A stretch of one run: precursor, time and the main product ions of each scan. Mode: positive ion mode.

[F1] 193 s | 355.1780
<m_z>93.0354 105.0384 107.0531 119.0541 133.0727 145.0744 157.0750 197.1098 353.1668 355.1774</m_z>
<intensity>11.1 14.5 11.0 13.3 10.0 19.3 16.1 10.7 15.6 100.0</intensity>

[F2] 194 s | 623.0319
<m_z>331.9427 393.9623 413.9700 415.9647 455.9819 475.9886 477.9840 540.0032 558.0135 623.0314</m_z>
<intensity>7.5 15.3 10.6 9.9 13.3 17.0 27.4 80.7 23.6 100.0</intensity>

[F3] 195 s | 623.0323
<m_z>393.9626 413.9691 415.9654 455.9830 475.9883 477.9835 540.0032 541.0060 558.0149 623.0314</m_z>
<intensity>17.8 11.0 10.7 14.5 16.9 29.3 86.0 9.6 26.6 100.0</intensity>

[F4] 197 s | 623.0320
<m_z>393.9632 413.9693 415.9645 455.9814 475.9886 477.9845 540.0035 541.0060 558.0153 623.0315</m_z>
<intensity>14.7 11.6 11.7 15.9 18.4 29.5 87.1 8.7 26.9 100.0</intensity>

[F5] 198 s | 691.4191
<m_z>355.1780 356.1815 357.1935 358.1971 359.2049</m_z>
<intensity>28.0 14.2 100.0 22.0 5.2</intensity>

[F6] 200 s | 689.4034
<m_z>355.1779 356.1814 357.1935 358.1972 359.2037</m_z>
<intensity>70.2 15.5 100.0 20.6 3.5</intensity>

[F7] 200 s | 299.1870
<m_z>105.0372 119.0555 133.0727 143.0586 145.0739 157.0755 161.0712 169.0776 223.1297 251.1258</m_z>
<intensity>75.0 72.8 82.8 82.0 100.0 87.3 81.4 71.7 76.1 83.0</intensity>

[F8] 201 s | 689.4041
<m_z>355.1778 356.1808 357.1937 358.1971 359.2050</m_z>
<intensity>24.7 5.0 100.0 18.8 4.0</intensity>

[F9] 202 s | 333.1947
<m_z>105.0374 119.0552 121.0714 131.0562 133.0723 145.0745 149.0693 157.0755 159.0912 175.0880</m_z>
<intensity>100.0 94.4 66.6 66.0 87.7 84.4 72.1 72.6 72.5 76.7</intensity>

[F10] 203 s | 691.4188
<m_z>326.1728 355.1778 356.1801 357.1936 358.1974 359.2062</m_z>
<intensity>5.3 23.1 5.3 100.0 21.4 6.8</intensity>

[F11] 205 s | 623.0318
<m_z>331.9427 393.9636 413.9688 415.9655 455.9828 475.9896 477.9855 540.0034 558.0145 623.0317</m_z>
<intensity>9.6 17.8 11.5 10.9 16.2 18.9 30.1 80.0 28.8 100.0</intensity>

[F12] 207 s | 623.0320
<m_z>393.9627 413.9702 415.9655 455.9824 475.9901 477.9854 540.0040 541.0071 558.0159 623.0320</m_z>
<intensity>17.7 9.5 10.3 13.5 16.2 30.1 80.9 9.0 25.3 100.0</intensity>

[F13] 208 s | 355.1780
<m_z>105.0381 107.0538 143.0582 145.0750 151.0854 157.0754 177.0661 333.1269 337.1664 355.1777</m_z>
<intensity>1.0 0.9 0.9 1.0 0.8 0.7 1.1 0.9 1.3 100.0</intensity>

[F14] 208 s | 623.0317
<m_z>331.9424 393.9620 413.9696 415.9662 455.9820 475.9887 477.9841 540.0038 558.0146 623.0312</m_z>
<intensity>10.2 17.4 11.4 10.2 15.5 17.6 30.7 81.9 26.5 100.0</intensity>

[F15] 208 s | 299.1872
<m_z>119.0550 133.0729 143.0580 145.0737 157.0760 159.0550 159.0911 161.0697 169.0771 199.0894</m_z>
<intensity>94.0 92.2 90.7 92.0 99.7 100.0 95.8 85.2 86.8 77.5</intensity>

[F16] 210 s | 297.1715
<m_z>105.0376 119.0552 131.0569 133.0726 143.0575 157.0768 159.0554 161.0710 171.0928 239.1257</m_z>
<intensity>100.0 96.2 68.1 79.0 86.7 66.7 65.6 60.7 70.3 99.0</intensity>

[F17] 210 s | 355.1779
<m_z>105.0379 107.0529 119.0553 131.0580 145.0754 163.0485 177.0667 327.1468 337.1652 355.1775</m_z>
<intensity>0.7 0.7 1.2 0.7 0.7 0.8 1.1 0.7 1.2 100.0</intensity>

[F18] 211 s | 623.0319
<m_z>393.9629 413.9699 415.9651 455.9816 475.9893 477.9840 540.0038 541.0074 558.0148 623.0321</m_z>
<intensity>16.5 11.0 10.5 16.6 16.7 27.3 78.4 8.6 25.0 100.0</intensity>

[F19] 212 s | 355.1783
<m_z>105.0369 107.0542 119.0570 131.0570 145.0755 159.0549 159.0905 345.1628 353.1604 355.1779</m_z>
<intensity>2.7 2.2 2.5 2.7 2.9 2.1 2.3 2.2 2.4 100.0</intensity>

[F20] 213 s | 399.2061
<m_z>145.0733 157.0747 327.1516 339.1822 340.1857 345.1670 357.1959 399.2071</m_z>
<intensity>2.0 2.6 3.6 63.0 10.2 2.3 4.8 100.0</intensity>

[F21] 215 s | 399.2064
<m_z>119.0542 133.0725 133.9422 185.1100 337.1677 339.1832 355.1757 357.1920 397.1901 399.2059</m_z>
<intensity>13.7 20.8 11.5 11.5 11.5 64.3 14.7 18.0 19.2 100.0</intensity>

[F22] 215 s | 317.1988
<m_z>105.0375 119.0551 131.0565 133.0727 143.0589 145.0742 157.0760 159.0918 161.0715 165.0666</m_z>
<intensity>100.0 93.6 76.8 91.4 79.4 92.8 75.8 72.2 70.6 79.2</intensity>

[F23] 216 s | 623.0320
<m_z>331.9417 393.9633 413.9693 455.9812 475.9880 477.9850 540.0036 541.0059 558.0141 623.0316</m_z>
<intensity>10.3 16.6 10.2 15.8 17.0 30.8 78.8 8.8 24.3 100.0</intensity>

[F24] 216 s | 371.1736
<m_z>119.0566 145.0755 169.0757 202.0755 241.1031 325.1648 355.1790 369.1557 369.1935 371.1730</m_z>
<intensity>7.0 7.3 7.1 7.1 13.4 9.0 13.3 7.1 7.2 100.0</intensity>

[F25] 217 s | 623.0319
<m_z>393.9626 413.9698 415.9664 455.9831 475.9881 477.9846 540.0035 541.0065 558.0150 623.0320</m_z>
<intensity>16.0 11.5 11.3 15.0 17.5 28.9 78.0 10.5 24.1 100.0</intensity>

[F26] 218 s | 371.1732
<m_z>145.0726 150.0013 227.0851 241.1030 285.1334 325.1665 355.1771 369.1609 369.1947 371.1729</m_z>
<intensity>10.7 8.9 28.0 20.6 9.2 19.0 16.3 9.4 20.7 100.0</intensity>

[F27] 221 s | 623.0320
<m_z>331.9428 393.9626 413.9699 415.9660 455.9811 475.9897 477.9851 540.0037 558.0159 623.0320</m_z>
<intensity>8.3 14.4 9.6 9.4 13.0 15.7 27.4 75.9 22.2 100.0</intensity>

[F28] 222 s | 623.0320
<m_z>393.9610 413.9697 415.9653 455.9815 475.9890 477.9849 540.0037 541.0074 558.0150 623.0312</m_z>
<intensity>15.7 11.2 10.9 13.3 19.2 30.6 81.3 8.9 24.0 100.0</intensity>

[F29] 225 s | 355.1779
<m_z>105.0384 107.0530 119.0552 131.0565 145.0744 163.0529 177.0674 314.2013 353.1628 355.1779</m_z>
<intensity>3.6 3.7 3.9 3.5 6.6 8.7 5.3 6.4 3.2 100.0</intensity>

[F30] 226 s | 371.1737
<m_z>188.0227 311.1487 325.1293 326.1330 339.1460 371.1725</m_z>
<intensity>7.6 9.1 100.0 15.7 24.0 4.0</intensity>

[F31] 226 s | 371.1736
<m_z>188.0223 227.0846 311.1492 325.1292 326.1326 339.1458 340.1490</m_z>
<intensity>9.5 3.2 7.2 100.0 15.4 21.8 3.8</intensity>

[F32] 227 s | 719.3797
<m_z>188.0226 311.1493 325.1296 326.1331 339.1460 353.1620 371.1737 372.1773 373.1855 387.2059</m_z>
<intensity>5.0 9.3 51.7 10.0 8.2 10.0 100.0 23.3 6.6 5.2</intensity>

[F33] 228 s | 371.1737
<m_z>177.0693 188.0217 311.1488 325.1292 326.1331 327.1375 339.1460 340.1478 353.1622 371.1738</m_z>
<intensity>3.5 12.3 7.1 100.0 15.7 3.1 30.8 5.2 8.4 7.1</intensity>

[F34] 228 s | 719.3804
<m_z>285.1686 325.1294 353.1618 355.1779 357.1930 371.1737 372.1768 373.1884 387.2057 388.2091</m_z>
<intensity>22.6 40.8 16.3 55.6 52.2 99.3 21.7 22.3 100.0 24.5</intensity>

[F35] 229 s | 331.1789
<m_z>105.0378 107.0532 119.0555 131.0568 133.0731 145.0742 157.0753 161.0707 173.0720 177.0682</m_z>
<intensity>80.4 79.0 67.3 100.0 82.2 79.2 67.1 68.1 64.2 90.0</intensity>

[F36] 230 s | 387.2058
<m_z>124.9916 285.1682 286.1711 385.1894 387.2055</m_z>
<intensity>28.0 98.4 12.4 3.1 100.0</intensity>

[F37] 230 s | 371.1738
<m_z>188.0222 227.0856 311.1483 325.1289 326.1332 339.1465 340.1496 353.1646 371.1725</m_z>
<intensity>12.4 3.9 9.6 100.0 18.5 25.0 4.4 5.8 14.2</intensity>

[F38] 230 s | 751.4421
<m_z>285.1679 286.1723 385.1913 387.2057 388.2094 389.2102</m_z>
<intensity>17.5 3.0 5.0 100.0 24.3 4.3</intensity>

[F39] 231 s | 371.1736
<m_z>188.0226 311.1490 325.1294 326.1322 339.1457 353.1621 371.1735</m_z>
<intensity>9.0 10.2 100.0 16.3 18.2 7.4 3.4</intensity>

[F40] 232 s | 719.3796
<m_z>188.0224 311.1495 325.1295 326.1330 339.1462 353.1622 354.1668 371.1736 372.1775 373.1845</m_z>
<intensity>3.6 8.9 43.9 8.8 4.5 22.0 6.1 100.0 23.6 4.8</intensity>

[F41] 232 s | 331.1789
<m_z>93.0357 105.0376 107.0537 109.0333 119.0558 135.0527 145.0744 157.0746 177.0675 209.1123</m_z>
<intensity>22.3 25.5 19.5 18.7 21.9 18.8 25.2 22.2 100.0 20.2</intensity>

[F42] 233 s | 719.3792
<m_z>311.1500 325.1295 326.1329 339.1465 341.1976 353.1627 354.1672 371.1735 372.1775 373.1866</m_z>
<intensity>11.9 57.7 12.2 6.6 5.6 26.4 7.8 100.0 23.0 8.3</intensity>

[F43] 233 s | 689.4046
<m_z>325.1298 341.1982 342.2011 343.2120 353.1627 355.1775 357.1937 371.1738 372.1763 373.1881</m_z>
<intensity>42.5 100.0 20.5 10.4 17.3 18.5 16.4 65.2 11.8 12.4</intensity>

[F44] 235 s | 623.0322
<m_z>393.9627 413.9706 415.9637 455.9814 475.9891 477.9846 540.0042 541.0078 558.0165 623.0322</m_z>
<intensity>16.7 11.1 9.9 13.8 17.2 30.0 86.6 9.5 25.6 100.0</intensity>

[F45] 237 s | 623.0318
<m_z>393.9617 413.9694 415.9665 455.9837 475.9887 477.9852 540.0037 541.0060 558.0151 623.0316</m_z>
<intensity>16.2 9.9 10.4 13.8 15.1 30.1 80.6 9.5 24.2 100.0</intensity>

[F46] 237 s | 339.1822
<m_z>119.0565 121.0344 131.0567 133.0709 143.0589 145.0752 161.0668 187.1252 337.1684 339.1837</m_z>
<intensity>16.0 11.7 13.5 15.2 19.7 17.9 21.5 17.5 12.2 100.0</intensity>

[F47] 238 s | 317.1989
<m_z>105.0380 107.0542 119.0553 131.0572 133.0722 143.0578 145.0742 147.0901 157.0750 159.0919</m_z>
<intensity>79.0 60.4 95.4 90.0 95.7 93.4 100.0 69.8 85.6 70.2</intensity>

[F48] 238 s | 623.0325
<m_z>393.9621 413.9697 415.9659 455.9819 475.9896 477.9852 540.0036 541.0063 558.0145 623.0320</m_z>
<intensity>14.6 9.8 9.7 14.2 16.6 29.6 82.1 9.3 27.1 100.0</intensity>

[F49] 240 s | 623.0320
<m_z>393.9619 413.9688 415.9653 455.9821 475.9885 477.9852 540.0036 541.0040 558.0147 623.0316</m_z>
<intensity>15.4 8.9 9.7 13.7 15.9 31.9 82.7 9.3 24.5 100.0</intensity>

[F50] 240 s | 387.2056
<m_z>124.9906 135.0892 143.0622 159.0915 285.1665 286.1722 327.1786 355.1765 385.1883 387.2064</m_z>
<intensity>9.8 3.6 3.6 4.3 38.1 3.9 5.3 8.7 16.5 100.0</intensity>

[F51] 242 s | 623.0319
<m_z>393.9628 413.9704 415.9663 455.9834 475.9897 477.9854 540.0037 541.0057 558.0155 623.0316</m_z>
<intensity>15.9 10.2 9.8 15.3 18.1 27.9 76.8 9.7 23.6 100.0</intensity>

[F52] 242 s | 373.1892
<m_z>119.0564 143.0600 145.0742 171.0921 195.0938 197.1109 209.1115 327.1454 371.1728 373.1898</m_z>
<intensity>7.3 7.3 8.9 12.5 9.4 8.6 10.7 7.6 10.8 100.0</intensity>

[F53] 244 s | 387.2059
<m_z>124.9915 285.1685 286.1722 327.1846 355.1770 385.1924 387.2055</m_z>
<intensity>15.9 49.9 6.5 1.8 2.8 1.9 100.0</intensity>

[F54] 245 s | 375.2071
<m_z>105.0379 119.0550 131.0578 143.0580 145.0741 157.0756 159.0918 171.0930 209.1115 373.1893</m_z>
<intensity>60.5 74.4 63.1 95.9 67.1 100.0 62.4 91.0 70.8 64.5</intensity>

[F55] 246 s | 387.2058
<m_z>124.9917 125.9952 145.0740 285.1679 286.1719 355.1783 385.1927 387.2058</m_z>
<intensity>17.2 1.6 1.4 41.5 6.8 3.7 1.7 100.0</intensity>

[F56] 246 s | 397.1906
<m_z>107.0553 109.0705 143.0594 149.0728 171.0938 337.1656 338.1653 339.1825 355.1707 397.1937</m_z>
<intensity>21.4 22.3 21.6 23.5 26.4 68.7 22.9 29.4 25.4 100.0</intensity>

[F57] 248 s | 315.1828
<m_z>105.0376 107.0536 119.0553 133.0730 145.0739 147.0894 157.0756 159.0915 169.0768 183.0933</m_z>
<intensity>75.5 70.8 81.8 75.2 100.0 71.2 97.9 95.9 90.7 74.7</intensity>

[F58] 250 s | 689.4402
<m_z>339.1814 341.1977 342.2017 343.2106 371.2101 372.2134 373.2166</m_z>
<intensity>4.7 87.7 19.2 6.0 100.0 24.5 3.4</intensity>

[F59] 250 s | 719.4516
<m_z>341.1976 342.2013 343.2107 345.2289 371.2104 372.2137 373.2164</m_z>
<intensity>12.2 8.8 4.2 4.6 100.0 23.9 3.5</intensity>

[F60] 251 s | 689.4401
<m_z>341.1979 342.2017 343.2082 345.2302 355.1779 357.1921 371.2096 372.2133</m_z>
<intensity>100.0 21.9 4.8 4.2 3.3 4.1 14.7 4.3</intensity>

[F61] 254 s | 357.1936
<m_z>105.0373 145.0363 159.0528 229.1014 267.1572 295.1542 310.1772 311.1808 355.1799 357.1926</m_z>
<intensity>12.4 13.3 19.1 19.3 11.0 15.7 100.0 21.0 31.2 95.8</intensity>

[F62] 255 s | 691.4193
<m_z>310.1773 311.1813 339.1827 341.1976 355.1776 356.1810 357.1933 358.1958 359.2087 373.1875</m_z>
<intensity>40.3 9.7 22.3 17.1 22.3 12.0 100.0 17.3 19.1 12.2</intensity>

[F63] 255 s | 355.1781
<m_z>95.0534 131.0578 145.0347 161.0710 213.0697 256.0896 295.1514 310.1768 353.1666 355.1773</m_z>
<intensity>12.6 11.9 18.2 10.7 16.7 12.0 14.0 17.8 11.4 100.0</intensity>

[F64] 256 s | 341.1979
<m_z>91.0209 105.0372 107.0530 109.0329 147.0888 149.0686 173.1102 175.0880 339.1833 341.1983</m_z>
<intensity>5.9 9.9 5.8 5.5 9.3 7.1 6.5 8.3 29.1 100.0</intensity>

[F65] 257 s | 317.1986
<m_z>93.0361 105.0373 107.0535 119.0557 131.0569 133.0723 145.0741 157.0757 159.0923 161.0714</m_z>
<intensity>72.6 100.0 83.0 81.2 97.8 94.8 94.8 77.7 72.8 86.8</intensity>

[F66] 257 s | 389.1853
<m_z>91.0204 144.0521 243.1661 313.1648 355.1736 357.1953 371.1757 373.1832 387.2047 389.1853</m_z>
<intensity>8.4 17.2 13.2 18.3 9.0 9.3 12.8 8.8 72.3 100.0</intensity>

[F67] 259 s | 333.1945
<m_z>105.0381 109.0329 119.0554 131.0565 135.0526 145.0739 149.0693 157.0749 159.0910 187.0894</m_z>
<intensity>91.9 85.5 98.0 78.5 91.9 100.0 79.3 77.9 85.8 94.1</intensity>

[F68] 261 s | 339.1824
<m_z>119.0561 121.0700 133.0722 143.0580 145.0745 157.0761 159.0906 171.0946 175.0877 339.1824</m_z>
<intensity>21.8 11.6 9.7 8.9 13.0 11.6 9.4 9.1 8.8 100.0</intensity>

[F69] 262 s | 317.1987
<m_z>105.0377 119.0556 131.0568 143.0582 145.0742 157.0754 159.0915 163.0509 171.0938 183.0943</m_z>
<intensity>88.1 86.9 68.6 73.2 100.0 70.3 72.2 83.8 73.2 72.3</intensity>

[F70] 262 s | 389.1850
<m_z>107.0549 145.0754 219.0403 327.1830 341.1645 355.1771 357.1957 386.2300 387.2050 389.1851</m_z>
<intensity>5.7 4.8 5.7 4.6 9.6 10.3 8.2 8.5 25.5 100.0</intensity>

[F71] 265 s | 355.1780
<m_z>93.0360 119.0563 129.0428 131.0555 145.0743 161.0702 255.1179 311.1548 327.1814 355.1772</m_z>
<intensity>2.2 3.5 2.2 2.4 3.7 2.8 8.1 2.3 10.6 100.0</intensity>

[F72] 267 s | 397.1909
<m_z>131.0584 135.0525 147.0547 157.0764 193.0775 264.2509 300.2704 337.1667 339.1823 397.1903</m_z>
<intensity>6.7 10.2 7.9 8.4 7.0 12.0 8.3 8.9 19.0 100.0</intensity>

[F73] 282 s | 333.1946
<m_z>107.0533 119.0548 137.0682 145.0733 149.0695 165.0665 177.0671 189.0698 191.0840 203.0862</m_z>
<intensity>10.6 9.2 12.3 8.8 21.7 100.0 11.6 12.9 8.5 36.1</intensity>

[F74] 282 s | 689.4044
<m_z>341.1976 369.1941 370.1973 371.2093 372.2125 373.1894 374.1932 375.1974</m_z>
<intensity>3.2 21.9 9.2 13.2 3.0 100.0 21.0 3.3</intensity>

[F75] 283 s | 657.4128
<m_z>339.1823 340.1853 341.1974 342.2009 343.2121 357.1929</m_z>
<intensity>100.0 20.0 55.2 12.0 5.1 5.0</intensity>

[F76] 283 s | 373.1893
<m_z>105.0378 119.0553 143.0592 145.0752 163.0497 177.0673 209.1125 211.1277 371.2094 373.1887</m_z>
<intensity>10.2 9.7 9.6 9.7 10.4 12.9 9.6 10.8 100.0 77.3</intensity>

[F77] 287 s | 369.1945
<m_z>105.0386 107.0526 131.0582 143.0587 149.0709 157.0747 159.0926 171.0936 183.0943 369.1941</m_z>
<intensity>1.5 1.4 1.4 2.7 1.5 1.8 2.0 2.5 1.6 100.0</intensity>

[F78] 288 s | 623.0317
<m_z>393.9620 413.9698 415.9672 455.9812 475.9889 477.9850 540.0043 541.0043 558.0161 623.0320</m_z>
<intensity>17.9 12.7 11.8 14.3 20.2 30.6 84.3 11.2 28.2 100.0</intensity>

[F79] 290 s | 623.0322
<m_z>393.9628 413.9695 415.9659 455.9803 475.9891 477.9844 540.0035 541.0068 558.0145 623.0318</m_z>
<intensity>17.2 10.1 10.0 14.5 15.5 33.7 84.6 9.3 27.1 100.0</intensity>

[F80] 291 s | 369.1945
<m_z>81.0336 105.0392 119.0554 145.0752 161.1051 173.1112 337.1625 338.1699 367.1641 369.1937</m_z>
<intensity>0.7 0.9 1.1 1.1 0.7 0.8 1.7 0.7 0.8 100.0</intensity>

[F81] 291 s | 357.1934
<m_z>107.0530 143.0590 157.0753 175.0861 183.0941 335.1427 339.1809 353.1548 355.1792 357.1941</m_z>
<intensity>18.1 17.7 31.3 23.6 18.6 21.4 29.3 25.2 69.4 100.0</intensity>

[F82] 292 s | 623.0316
<m_z>393.9624 413.9693 415.9638 455.9816 475.9895 477.9850 540.0038 541.0075 558.0139 623.0322</m_z>
<intensity>15.8 8.7 10.8 13.7 15.8 30.4 83.7 10.5 27.2 100.0</intensity>

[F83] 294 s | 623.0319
<m_z>393.9624 413.9699 415.9652 455.9827 475.9895 477.9846 540.0040 541.0051 558.0153 623.0323</m_z>
<intensity>17.9 11.2 11.4 14.8 17.0 34.3 82.1 8.8 28.4 100.0</intensity>

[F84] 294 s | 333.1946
<m_z>105.0375 119.0556 121.0721 131.0581 133.0721 149.0688 159.0910 161.0705 165.0667 171.0939</m_z>
<intensity>75.2 77.1 60.6 69.3 59.9 94.2 73.5 70.3 100.0 63.8</intensity>

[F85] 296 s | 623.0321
<m_z>393.9626 413.9695 415.9660 455.9824 475.9904 477.9851 540.0035 541.0063 558.0151 623.0318</m_z>
<intensity>20.1 12.3 11.8 16.5 19.2 34.4 85.6 10.8 28.6 100.0</intensity>

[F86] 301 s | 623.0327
<m_z>331.9422 393.9627 415.9655 455.9818 475.9912 477.9852 540.0042 541.0066 558.0143 623.0323</m_z>
<intensity>8.9 17.4 9.8 14.4 15.2 30.8 82.5 9.0 22.8 100.0</intensity>

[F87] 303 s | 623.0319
<m_z>393.9631 413.9698 415.9669 455.9827 475.9898 477.9850 540.0038 541.0058 558.0148 623.0318</m_z>
<intensity>14.5 10.9 10.5 14.0 16.8 29.8 82.7 9.0 24.0 100.0</intensity>

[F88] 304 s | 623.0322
<m_z>393.9614 413.9705 415.9650 455.9812 475.9888 477.9846 540.0034 541.0072 558.0139 623.0316</m_z>
<intensity>13.9 8.7 8.9 13.2 15.0 26.6 75.0 8.1 22.2 100.0</intensity>

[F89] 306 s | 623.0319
<m_z>393.9627 413.9693 415.9667 455.9828 475.9893 477.9850 540.0037 541.0052 558.0161 623.0315</m_z>
<intensity>15.3 10.8 8.8 15.8 16.8 31.3 79.8 8.8 25.8 100.0</intensity>

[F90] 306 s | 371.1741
<m_z>93.0361 117.0419 119.0565 121.0715 135.0533 147.0895 173.0731 183.0887 369.1950 371.1744</m_z>
<intensity>15.4 14.9 13.7 15.4 17.1 15.2 15.4 14.3 100.0 58.3</intensity>

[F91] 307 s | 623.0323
<m_z>393.9618 413.9697 415.9647 455.9816 475.9901 477.9842 540.0036 541.0073 558.0145 623.0322</m_z>
<intensity>18.0 9.9 10.9 14.9 16.2 28.5 82.8 9.3 23.7 100.0</intensity>

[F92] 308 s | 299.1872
<m_z>105.0372 107.0532 119.0555 131.0573 143.0592 145.0750 157.0755 159.0907 171.0925 175.0882</m_z>
<intensity>100.0 71.8 91.9 99.7 88.1 97.2 86.2 88.3 83.7 85.8</intensity>

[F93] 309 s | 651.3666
<m_z>330.2890 337.1664 338.1711 339.1836 340.1847 341.1977 342.2034 649.3691</m_z>
<intensity>6.8 100.0 20.0 30.4 5.1 56.0 4.3 3.9</intensity>

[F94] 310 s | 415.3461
<m_z>70.0266 115.0559 116.0398 133.0698 141.0387 158.0553 379.3226 380.3093 397.3338 398.3177</m_z>
<intensity>22.0 100.0 36.6 7.0 6.0 5.3 8.2 8.3 5.4 6.2</intensity>

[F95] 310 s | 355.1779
<m_z>121.0721 129.0416 131.0564 145.0742 146.0057 149.0688 185.1087 242.1466 298.1423 355.1782</m_z>
<intensity>4.0 2.5 4.4 3.2 2.5 3.1 2.4 2.6 3.7 100.0</intensity>

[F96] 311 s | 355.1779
<m_z>105.0379 119.0563 129.0426 131.0578 147.0532 157.0768 171.0925 187.0493 191.0854 355.1785</m_z>
<intensity>3.6 3.8 3.5 4.1 2.6 4.5 3.2 2.9 2.6 100.0</intensity>

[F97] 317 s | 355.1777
<m_z>121.0703 131.0566 143.0605 157.0742 188.0222 295.1538 323.1489 339.1512 339.1813 355.1756</m_z>
<intensity>17.1 20.0 15.0 13.5 98.4 15.8 53.1 16.1 14.7 100.0</intensity>

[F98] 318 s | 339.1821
<m_z>105.0378 119.0580 121.0708 131.0550 145.0742 161.1071 163.0875 171.0936 185.1082 339.1813</m_z>
<intensity>10.9 8.0 11.0 9.6 7.9 8.6 13.5 7.6 8.3 100.0</intensity>

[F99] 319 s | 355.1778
<m_z>91.0193 105.0376 121.0694 129.0426 133.0726 143.0584 159.0932 171.0934 177.0680 355.1769</m_z>
<intensity>15.9 17.7 18.3 16.8 19.1 16.4 23.7 16.4 15.1 100.0</intensity>

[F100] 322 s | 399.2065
<m_z>145.0707 159.0932 161.0696 171.0908 252.1248 338.1741 339.1831 341.1908 397.1927 399.2067</m_z>
<intensity>13.6 18.0 13.3 13.3 17.4 31.4 62.7 17.7 18.2 100.0</intensity>

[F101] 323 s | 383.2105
<m_z>81.0332 93.0351 109.0696 145.0720 159.0923 171.0937 321.1683 329.1696 339.1816 383.2100</m_z>
<intensity>8.4 10.4 10.2 12.4 8.4 11.6 23.5 8.7 9.8 100.0</intensity>

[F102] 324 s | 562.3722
<m_z>86.0614 104.0745 105.0780 132.0734 562.3716</m_z>
<intensity>2.8 77.0 4.7 23.4 100.0</intensity>

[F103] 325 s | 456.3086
<m_z>109.0690 123.0874 168.0443 196.1481 208.1501 264.2157 276.2180 332.2837 333.2865 454.2840</m_z>
<intensity>6.3 7.7 19.8 19.1 17.1 18.1 7.7 100.0 25.7 7.8</intensity>

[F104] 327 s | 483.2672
<m_z>93.0345 146.0759 281.1784 311.3001 355.1487 413.2252 439.2778 440.2796 481.2673 483.2676</m_z>
<intensity>1.1 1.0 1.1 1.2 1.5 2.2 15.2 4.0 1.3 100.0</intensity>

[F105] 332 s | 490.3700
<m_z>104.0745 132.0732 155.0385 178.0835 180.0763 189.0814 341.1673 359.1782 488.2722 490.3706</m_z>
<intensity>82.4 26.3 5.8 10.0 11.3 18.3 12.3 14.8 42.6 100.0</intensity>

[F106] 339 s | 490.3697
<m_z>104.0746 105.0780 132.0736 490.3700</m_z>
<intensity>47.6 3.2 15.6 100.0</intensity>

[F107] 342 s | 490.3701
<m_z>86.0615 104.0746 105.0777 132.0733 490.3698</m_z>
<intensity>2.7 76.6 4.8 24.5 100.0</intensity>

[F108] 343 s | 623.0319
<m_z>393.9629 413.9709 415.9662 455.9820 475.9897 477.9854 540.0035 541.0057 558.0146 623.0321</m_z>
<intensity>16.2 10.6 10.1 13.2 16.3 29.4 78.9 9.8 23.8 100.0</intensity>

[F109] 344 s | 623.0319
<m_z>331.9428 393.9622 413.9705 415.9659 455.9818 475.9889 477.9843 540.0037 558.0142 623.0320</m_z>
<intensity>8.7 15.8 10.9 10.2 16.0 16.8 30.0 80.8 27.1 100.0</intensity>

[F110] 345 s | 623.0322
<m_z>154.9851 393.9620 413.9688 415.9658 455.9819 475.9896 477.9840 540.0035 558.0150 623.0317</m_z>
<intensity>14.2 21.7 15.5 13.1 17.7 18.4 36.2 87.5 31.7 100.0</intensity>

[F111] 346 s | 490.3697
<m_z>104.0747 105.0765 132.0732 341.1688 359.1788 488.2619 490.3688</m_z>
<intensity>66.7 2.1 17.7 3.7 2.9 2.1 100.0</intensity>

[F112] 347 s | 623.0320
<m_z>154.9841 393.9629 413.9698 415.9661 455.9820 475.9894 477.9846 540.0035 558.0153 623.0316</m_z>
<intensity>10.8 21.5 12.9 12.4 18.4 19.4 38.5 90.4 31.2 100.0</intensity>

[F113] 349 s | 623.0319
<m_z>331.9435 393.9626 413.9698 415.9658 455.9824 475.9893 477.9846 540.0041 558.0158 623.0317</m_z>
<intensity>10.1 17.4 12.0 11.8 15.0 19.2 31.7 83.9 23.3 100.0</intensity>

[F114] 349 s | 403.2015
<m_z>84.9939 119.0545 131.0574 144.0720 283.2475 329.1566 371.1710 400.3348 401.3359 403.2026</m_z>
<intensity>100.0 13.2 13.0 15.8 15.6 13.9 36.4 67.0 25.9 27.7</intensity>

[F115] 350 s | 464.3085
<m_z>82.0292 110.0638 292.2855 293.2887 310.2970 311.3004 390.2689 391.2748 446.3000 464.3103</m_z>
<intensity>5.4 3.8 100.0 21.0 59.9 14.5 19.1 5.9 10.7 15.2</intensity>

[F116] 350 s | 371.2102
<m_z>93.0368 124.9914 131.0558 133.0732 147.0934 269.1724 339.1818 369.1920 369.2313 371.2116</m_z>
<intensity>4.7 72.1 4.5 5.1 3.9 12.1 4.3 22.7 5.0 100.0</intensity>

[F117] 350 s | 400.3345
<m_z>84.9930 85.9964 95.0518 144.0750 239.2194 341.2565 342.2602 365.3099 400.3337</m_z>
<intensity>100.0 4.8 4.2 12.7 5.8 18.8 3.6 3.1 82.3</intensity>

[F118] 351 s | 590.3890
<m_z>104.0743 105.0793 107.0531 132.0738 145.0739 261.0237 359.1790 472.3608 588.3721 590.3895</m_z>
<intensity>22.2 3.6 4.7 13.8 3.0 4.6 4.2 4.3 3.3 100.0</intensity>

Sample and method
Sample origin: Sarcophyton trocheliophorum
Acquired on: maXis
Latitude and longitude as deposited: 7.70 N, 134.56 E
Extract: dichloromethane-methanol (1:1)
Material: soft coral crude extract
Method: C18 reverse phase, ESI positive, maXis
Study: Sarcophyton coral samples from Palau
